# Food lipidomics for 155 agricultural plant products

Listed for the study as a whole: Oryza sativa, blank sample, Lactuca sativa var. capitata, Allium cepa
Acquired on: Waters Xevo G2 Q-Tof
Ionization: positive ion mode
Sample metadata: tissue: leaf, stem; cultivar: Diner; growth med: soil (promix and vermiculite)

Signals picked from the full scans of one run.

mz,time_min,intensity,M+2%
825.819,10.47,3.5e2,-
955.904,10.48,8.8e2,-
942.898,10.48,6.3e2,-
710.486,10.48,5.4e2,-
948.897,10.48,7.4e2,-
912.864,10.48,5.7e2,-
956.899,10.48,1.3e3,-
537.433,10.48,5.9e2,-
279.162,10.49,4.6e2,-
573.501,10.49,3.5e2,-
714.522,10.49,3.8e2,-
712.480,10.50,6.0e2,-
1006.735,10.50,4.6e2,-
671.461,10.50,4.5e2,-
957.920,10.50,3.9e2,-
980.935,10.50,3.4e2,-
690.513,10.51,5.3e2,-
149.025,10.51,9.4e2,-
894.544,10.51,4.6e2,-
824.805,10.51,4.3e2,-
1070.753,10.51,3.4e2,-
956.918,10.51,8.8e2,-
917.870,10.51,8.8e2,-
536.435,10.51,6.4e2,-
956.885,10.51,6.2e2,-
129.103,10.51,4.3e2,-
936.901,10.51,3.6e2,-
894.528,10.52,4.0e2,-
955.898,10.52,9.5e2,-
712.495,10.52,7.5e2,-
1069.779,10.52,5.1e2,-
886.826,10.52,4.0e2,-
719.748,10.52,3.7e2,-
949.910,10.52,3.6e2,-
198.161,10.52,3.3e2,-
710.462,10.53,7.8e2,-
1019.907,10.53,6.4e2,-
427.372,10.53,3.1e2,-
980.904,10.54,1.1e3,-
170.127,10.54,9.4e2,-
1020.940,10.54,6.1e2,-
1019.929,10.54,5.1e2,-
873.561,10.54,3.4e2,-
207.163,10.54,3.2e2,-
1249.123,10.54,3.2e2,-
693.454,10.54,6.8e2,-
537.445,10.54,5.0e2,-
893.551,10.55,6.0e2,-
756.545,10.55,5.4e2,-
895.561,10.55,3.3e2,-
688.489,10.55,1.1e3,-
129.107,10.55,5.6e2,-
673.476,10.55,4.4e2,-
149.930,10.56,1.3e3,-
188.959,10.56,1.2e3,-
1019.945,10.56,6.0e2,-
894.556,10.56,5.0e2,-
241.203,10.56,4.7e2,-
719.754,10.56,5.9e2,-
893.518,10.56,4.5e2,-
892.550,10.56,3.6e2,-
718.742,10.57,1.2e3,-
712.496,10.57,7.6e2,-
1020.920,10.57,5.7e2,-
1043.947,10.57,5.5e2,-
338.342,10.57,4.2e2,-
688.497,10.58,1.2e3,-
392.293,10.58,3.6e2,-
147.933,10.58,1.3e3,-
980.892,10.59,5.0e2,-
671.474,10.59,5.9e2,-
718.729,10.59,4.5e2,-
756.569,10.59,3.8e2,-
392.279,10.59,3.6e2,-
914.884,10.60,1.3e3,-
573.484,10.60,3.8e2,-
968.920,10.60,8.0e2,-
872.574,10.60,6.3e2,-
1007.929,10.60,6.1e2,-
756.528,10.60,4.8e2,-
718.762,10.60,3.7e2,-
190.959,10.61,1.0e3,-
690.503,10.61,5.7e2,-
778.553,10.61,4.5e2,-
279.159,10.61,5.9e2,-
711.486,10.61,3.1e2,-
778.540,10.61,5.0e2,-
129.104,10.61,4.2e2,-
536.441,10.62,9.2e2,-
171.148,10.62,5.1e2,-
693.454,10.62,4.5e2,-
1272.108,10.62,4.3e2,-
915.896,10.62,3.9e2,-
1008.940,10.62,3.6e2,-
1057.780,10.62,3.5e2,-
954.892,10.62,5.3e2,-
241.206,10.62,4.8e2,-
149.027,10.63,7.7e2,-
953.902,10.63,7.0e2,-
893.543,10.63,4.8e2,-
535.433,10.63,3.8e2,-
118.087,10.63,3.4e2,-
573.500,10.64,3.9e2,-
936.891,10.64,7.6e2,-
167.031,10.64,3.7e2,-
710.451,10.65,6.3e2,-
968.888,10.65,5.4e2,-
171.145,10.65,4.0e2,-
914.868,10.65,9.9e2,-
689.497,10.65,3.8e2,-
409.382,10.66,7.7e2,-
693.441,10.66,3.9e2,-
757.570,10.66,3.6e2,-
967.913,10.66,1.0e3,-
690.507,10.66,5.2e2,-
338.345,10.66,4.9e2,-
279.157,10.66,4.2e2,-
941.879,10.66,3.9e2,-
893.533,10.67,7.1e2,-
962.901,10.67,3.6e2,-
936.905,10.68,7.1e2,-
392.290,10.68,4.1e2,-
710.469,10.68,4.1e2,-
129.101,10.68,3.3e2,-
937.898,10.69,7.1e2,-
936.872,10.69,6.3e2,-
966.882,10.69,6.3e2,-
207.160,10.69,3.4e2,-
1128.064,10.69,1.1e3,-
1217.937,10.69,4.3e2,-
1129.104,10.70,3.7e2,-
895.538,10.70,3.4e2,-
1216.943,10.70,3.1e2,-
1129.049,10.70,5.5e2,-
907.511,10.70,3.7e2,-
979.888,10.70,3.2e2,-
1127.066,10.70,1.4e3,-
710.478,10.70,4.8e2,-
865.878,10.70,4.3e2,-
1218.953,10.70,4.0e2,-
338.345,10.70,3.2e2,-
712.492,10.71,4.5e2,-
872.572,10.71,6.0e2,-
850.837,10.71,3.9e2,-
962.913,10.71,3.3e2,-
914.869,10.72,5.3e2,-
757.557,10.72,4.0e2,-
1245.083,10.72,3.4e2,-
1217.968,10.72,3.3e2,-
716.526,10.72,3.3e2,-
963.926,10.73,4.4e2,-
689.493,10.73,8.8e2,-
864.854,10.73,8.6e2,-
169.131,10.73,4.4e2,-
710.497,10.73,3.7e2,-
714.502,10.74,5.6e2,-
171.131,10.74,3.5e2,-
279.165,10.74,3.3e2,-
392.284,10.74,5.1e2,-
167.034,10.74,4.1e2,-
770.782,10.75,3.1e2,-
125.107,10.75,3.0e2,-
871.571,10.75,1.1e3,-
1107.067,10.75,5.7e2,-
536.416,10.76,5.2e2,-
893.528,10.76,4.8e2,-
695.452,10.76,3.8e2,-
171.147,10.76,3.5e2,-
149.932,10.76,9.8e2,-
149.022,10.76,9.7e2,-
1108.076,10.76,4.9e2,-
1244.087,10.76,4.4e2,-
279.159,10.76,3.8e2,-
671.464,10.77,4.7e2,-
1019.950,10.77,4.5e2,-
689.483,10.77,3.0e2,-
170.129,10.77,1.3e3,-
690.496,10.77,6.8e2,-
1244.042,10.77,4.5e2,46
573.483,10.77,3.5e2,-
871.581,10.78,1.3e3,-
745.735,10.78,6.0e2,-
689.499,10.79,4.9e2,-
392.292,10.79,4.4e2,-
894.526,10.80,3.5e2,-
954.935,10.80,6.1e2,-
1108.061,10.80,6.0e2,-
710.471,10.80,4.2e2,83
279.159,10.80,3.5e2,-
190.958,10.81,9.5e2,-
872.577,10.81,5.0e2,-
672.465,10.81,4.4e2,-
199.173,10.81,3.2e2,-
207.153,10.82,5.9e2,-
892.535,10.82,3.6e2,-
1107.053,10.82,7.9e2,-
778.541,10.82,3.5e2,-
1244.044,10.82,3.3e2,-
693.450,10.83,5.4e2,-
1066.876,10.83,3.1e2,-
